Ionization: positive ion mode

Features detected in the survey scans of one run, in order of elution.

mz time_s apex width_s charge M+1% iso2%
157.996 4 9.1e0 6 - - -
117.934 7 1.7e1 4 - - -
159.963 7 1.2e1 6 - - -
107.949 8 1.0e1 8 - - -
186.957 9 2.5e1 5 - - -
145.930 10 3.1e1 12 - - -
117.935 11 2.2e1 2 - - -
112.954 12 1.0e1 5 - - -
113.963 13 5.3e1 20 - - -
107.953 13 9.7e0 4 - - -
186.954 13 2.7e1 6 - - -
263.860 14 8.1e0 4 - - -
118.941 15 9.2e0 5 - - -
158.004 17 1.4e1 4 - - -
159.960 17 8.1e0 3 - - -
128.951 18 5.0e1 10 - - -
139.021 18 9.1e0 5 - - -
117.931 19 2.3e1 9 - - -
143.954 21 2.6e1 4 - - -
135.945 21 1.4e1 3 - - -
159.967 22 1.1e1 3 - - -
112.955 23 1.3e1 19 - - -
186.957 23 3.2e1 4 - - -
163.938 24 8.1e0 4 - - -
118.941 25 1.2e1 7 - - -
163.095 25 8.1e0 5 - - -
114.965 27 1.3e1 7 - - -
117.936 27 2.1e1 11 - - -
115.961 27 1.0e1 3 - - -
128.950 28 4.8e1 9 - - -
139.960 28 9.8e0 4 - - -
145.933 29 2.8e1 5 - - -
182.976 29 1.0e1 2 - - -
135.942 31 8.1e0 5 - - -
130.966 32 5.2e1 34 - - -
145.927 32 2.2e1 6 - - -
142.959 33 1.1e1 9 - - -
117.933 33 2.9e1 10 - - -
262.853 36 8.1e0 6 - - -
258.885 36 1.2e1 4 - - -
186.957 37 2.3e1 6 - - -
112.956 37 1.5e1 7 - - -
139.958 38 1.0e1 4 - - -
113.962 39 4.2e1 10 - - -
186.952 39 2.3e1 4 - - -
128.951 40 4.8e1 6 - - -
146.164 41 6.1e1 3 - - -
129.134 41 1.2e1 5 - - -
612.882 42 4.7e1 4 - - -
442.868 42 4.4e1 3 - - -
100.024 42 3.3e1 4 - - -
130.017 42 3.2e1 3 - - -
582.891 42 2.8e1 2 - - -
783.806 42 2.1e1 3 - - -
787.786 42 2.0e1 4 - - -
840.830 42 1.9e1 3 - - -
110.260 42 1.6e1 3 - - -
644.844 43 6.6e1 3 - - -
555.845 43 6.6e1 3 - - -
481.850 43 5.3e1 4 - - -
674.814 43 5.2e1 3 - - -
610.879 43 4.9e1 3 - - -
483.851 43 3.8e1 4 - - -
558.840 43 3.7e1 3 - - -
498.890 43 3.6e1 4 - - -
869.824 43 3.2e1 3 - - -
757.816 43 3.2e1 3 - - -
728.836 43 2.6e1 3 - - -
110.316 43 2.2e1 2 - - -
568.836 43 1.9e1 3 - - -
527.873 43 6.3e1 3 - - -
526.892 43 6.3e1 3 - - -
244.868 43 5.8e1 3 - - -
117.944 43 3.3e1 4 - - -
105.004 43 2.1e1 3 - - -
872.797 43 1.8e1 3 - - -
789.780 43 1.5e1 3 - - -
226.898 43 1.4e1 3 - - -
133.000 44 2.9e1 4 - - -
569.831 44 2.7e1 3 - - -
149.953 45 2.2e1 5 - - -
1034.497 47 5.6e1 3 - - -
976.464 48 6.4e1 3 - - -
210.885 48 5.8e1 3 - - -
336.944 50 4.9e1 5 - - -
744.693 50 3.0e1 3 - - -
120.064 51 3.5e1 4 - - -
510.781 51 2.5e1 4 - - -
502.804 51 2.1e1 4 - - -
285.013 51 2.0e1 4 - - -
118.084 52 3.2e1 3 - - -
197.008 54 4.4e1 2 - - -
427.084 55 6.4e1 2 - - -
134.045 56 5.0e1 5 - - -
652.220 56 4.3e1 4 - - -
109.026 57 5.5e1 2 - - -
696.711 57 4.8e1 2 - - -
1080.249 57 4.7e1 3 - - -
883.746 57 4.5e1 2 - - -
462.174 57 3.2e1 4 - - -
204.081 57 3.2e1 3 - - -
112.049 57 4.1e1 3 - - -
414.042 57 4.1e1 4 - - -
307.102 57 3.2e1 3 - - -
837.126 58 4.2e1 6 - - -
1139.245 58 4.1e1 3 - - -
805.165 59 3.8e1 4 - - -
531.056 60 3.6e1 6 - - -
652.920 60 1.4e1 3 - - -
720.037 60 1.4e1 2 - - -
553.043 60 4.0e1 3 - - -
210.940 61 2.5e1 5 - - -
460.196 61 6.4e1 4 - - -
509.015 61 2.1e1 4 - - -
486.032 62 1.4e1 3 - - -
348.063 62 3.4e1 4 - - -
157.011 62 1.9e1 3 - - -
494.004 62 1.6e1 5 - - -
366.106 64 8.1e0 3 - - -
130.050 64 4.9e1 6 - - -
543.115 64 3.2e1 4 - - -
205.950 64 2.4e1 8 - - -
738.142 64 9.1e0 4 - - -
591.959 64 8.1e0 6 - - -
141.957 65 2.0e1 9 - - -
291.021 65 1.9e1 7 - - -
116.069 65 9.1e0 8 - - -
133.052 65 9.1e0 9 - - -
139.035 66 2.8e1 5 - - -
324.963 66 1.5e1 4 - - -
172.985 66 8.1e0 4 - - -
321.961 66 4.3e1 7 - - -
124.038 66 1.2e1 2 - - -
184.069 66 9.1e0 4 - - -
533.046 66 8.1e0 3 - - -
322.967 67 5.1e1 10 - - -
362.987 67 3.5e1 4 - - -
102.051 67 1.4e1 10 - - -
159.943 67 1.2e1 7 - - -
348.068 68 3.9e1 3 - - -
127.039 69 1.9e1 7 - - -
460.200 69 1.1e1 6 - - -
400.951 69 9.1e0 5 - - -
325.043 70 2.8e1 6 - - -
276.117 70 2.8e1 4 - - -
396.036 70 3.2e1 5 - - -
148.062 71 3.6e1 6 - - -
146.095 71 9.0e0 4 - - -
148.057 72 3.4e1 4 - - -
365.110 72 2.6e1 4 - - -
128.957 72 2.0e1 4 - - -
130.051 74 2.5e1 5 - - -
202.946 74 9.1e0 6 - - -
143.959 74 1.3e1 4 - - -
157.018 74 8.1e0 5 - - -
128.074 75 1.0e1 4 - - -
152.053 75 2.7e1 8 - - -
365.106 75 2.6e1 5 - - -
141.954 76 3.9e1 8 - - -
383.078 76 2.3e1 3 - - -
217.953 77 1.1e1 5 - - -
101.016 77 8.6e0 4 - - -
277.025 78 3.0e1 5 - - -
169.987 78 1.7e1 3 - - -
136.060 78 5.4e1 3 - - -
124.037 80 2.1e1 4 - - -
175.111 80 1.3e1 3 - - -
314.988 80 8.1e0 3 - - -
128.949 81 2.5e1 5 - - -
117.933 81 1.0e1 5 - - -
158.960 81 3.3e1 14 - - -
169.012 82 5.3e1 7 - - -
465.971 82 1.6e1 5 - - -
130.965 82 2.1e1 7 - - -
147.069 83 8.1e0 5 - - -
141.957 83 4.8e1 8 - - -
303.959 83 9.2e0 5 - - -
302.961 84 1.4e1 4 - - -
229.156 84 1.2e1 5 - - -
285.960 84 2.2e1 6 - - -
145.012 84 1.8e1 4 - - -
373.966 84 1.1e1 4 - - -
130.052 85 2.0e1 3 - - -
152.049 85 1.0e1 8 - - -
123.052 85 2.2e1 4 - - -
104.053 86 3.1e1 6 - - -
113.963 86 2.8e1 19 - - -
418.967 86 8.1e0 4 - - -
128.953 86 2.2e1 4 - - -
314.973 86 1.0e1 4 - - -
348.060 87 4.5e1 4 - - -
453.963 87 1.0e1 6 - - -
151.065 87 1.5e1 4 - - -
186.964 88 8.1e0 4 - - -
227.019 88 4.4e1 4 - - -
118.084 88 1.1e1 3 - - -
113.021 89 6.2e1 4 - - -
405.978 89 5.7e1 3 - - -
141.015 89 5.5e1 5 - - -
125.022 89 4.6e1 4 - - -
